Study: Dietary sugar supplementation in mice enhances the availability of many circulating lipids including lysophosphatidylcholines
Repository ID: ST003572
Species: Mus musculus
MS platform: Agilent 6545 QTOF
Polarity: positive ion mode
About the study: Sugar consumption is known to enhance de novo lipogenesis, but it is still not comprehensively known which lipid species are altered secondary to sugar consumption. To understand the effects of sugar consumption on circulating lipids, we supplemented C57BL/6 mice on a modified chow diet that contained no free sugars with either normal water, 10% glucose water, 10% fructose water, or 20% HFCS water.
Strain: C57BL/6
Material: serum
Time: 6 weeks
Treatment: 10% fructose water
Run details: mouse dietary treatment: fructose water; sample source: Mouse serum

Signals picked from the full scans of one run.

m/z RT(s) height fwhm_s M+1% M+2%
626.6 1301 3.2e2 3 - -
786.7 1303 3.3e2 3 - -
988.7 1303 5.3e2 4 70 -
993.7 1303 4.7e2 4 69 -
383.3 1306 1.4e3 5 33 -
701.5 1306 1.2e3 7 62 -
780.7 1306 1.0e3 5 53 -
696.6 1306 9.1e2 6 43 -
288.9 1307 3.7e2 11 - -
868.7 1307 3.7e2 5 - -
869.7 1307 3.5e2 3 - -
892.5 1310 4.2e2 22 - -
735.6 1311 4.7e2 9 - -
669.5 1311 4.3e2 16 - -
748.7 1311 3.8e2 8 - -
660.5 1311 5.7e2 178 - -
657.6 1311 4.8e2 12 - -
734.6 1312 7.6e2 10 - -
760.5 1312 4.6e2 208 - -
783.6 1313 6.8e2 8 - -
652.7 1313 5.1e2 6 - -
752.6 1313 3.6e2 10 - -
772.7 1313 5.7e2 5 - -
800.7 1313 5.2e2 8 - -
895.7 1313 4.1e2 8 - -
707.5 1313 3.2e2 2 - -
695.6 1314 6.2e2 7 - -
674.6 1314 5.9e2 3 - -
440.4 1314 3.3e2 7 - -
716.4 1315 4.0e2 61 - -
288.9 1315 3.7e2 15 - -
1014.8 1315 9.9e2 5 65 -
1019.7 1315 8.9e2 5 82 -
484.4 1315 4.5e2 23 - -
970.7 1316 4.3e2 4 - -
964.7 1317 6.4e2 6 66 -
1035.7 1317 3.9e2 4 77 -
969.7 1318 6.0e2 5 - -
686.6 1319 5.2e2 10 - -
792.6 1320 3.3e2 4 - -
672.6 1320 7.2e2 4 - -
914.7 1320 4.8e2 25 66 -
919.7 1321 3.9e2 10 - -
727.5 1322 8.0e2 7 49 -
910.3 1322 7.5e2 5 - -
303.2 1322 4.9e2 6 - -
778.7 1322 3.5e2 6 - -
748.6 1323 4.2e2 11 - -
671.6 1324 2.1e3 8 48 14
933.3 1324 1.3e3 5 91 -
790.7 1324 3.9e2 10 - -
1401.2 1324 3.8e2 5 - -
911.3 1324 3.5e2 3 - -
515.4 1324 3.3e2 4 - -
383.3 1325 1.1e3 6 - -
706.6 1325 4.3e2 6 - -
368.3 1325 3.4e2 3 - -
776.7 1326 1.6e3 8 59 -
370.4 1326 8.6e2 10 - -
1010.8 1326 1.5e3 5 70 -
1024.8 1326 4.6e2 5 - -
216.9 1326 3.6e2 14 - -
961.7 1327 9.5e2 6 69 -
672.6 1327 7.7e2 3 - -
967.8 1327 3.5e2 5 - -
1045.7 1327 5.4e2 5 83 -
942.7 1328 1.0e3 6 37 -
1040.8 1328 7.5e2 6 83 -
733.6 1328 5.9e2 8 - -
798.7 1328 1.1e3 6 67 -
812.7 1328 6.6e2 5 55 -
1060.8 1329 4.4e2 4 - -
501.4 1329 4.3e2 10 - -
1017.8 1329 3.8e2 4 - -
864.6 1329 4.7e2 7 - -
995.7 1330 2.0e3 5 70 22
367.3 1330 1.1e3 11 - -
766.6 1330 6.0e2 3 - -
1012.7 1330 4.0e2 7 - -
958.8 1330 4.0e2 8 - -
767.7 1330 5.4e2 6 - -
864.7 1331 5.5e2 4 - -
869.7 1331 4.5e2 10 80 -
893.7 1331 3.8e2 8 - -
919.7 1332 4.4e2 6 - -
788.7 1332 4.3e2 3 - -
780.7 1332 3.9e2 2 - -
696.6 1332 3.4e2 3 - -
766.7 1332 7.6e2 4 - -
724.7 1332 4.6e2 7 - -
633.6 1333 4.4e2 5 - -
647.6 1333 3.6e2 8 - -
893.7 1333 3.6e2 3 - -
895.7 1333 4.2e2 4 - -
701.5 1333 4.2e2 4 - -
659.6 1334 6.1e2 15 53 -
987.7 1337 1.5e3 6 54 -
752.7 1337 9.4e2 8 56 -
757.6 1337 8.6e2 6 64 -
1050.8 1338 9.1e2 6 70 -
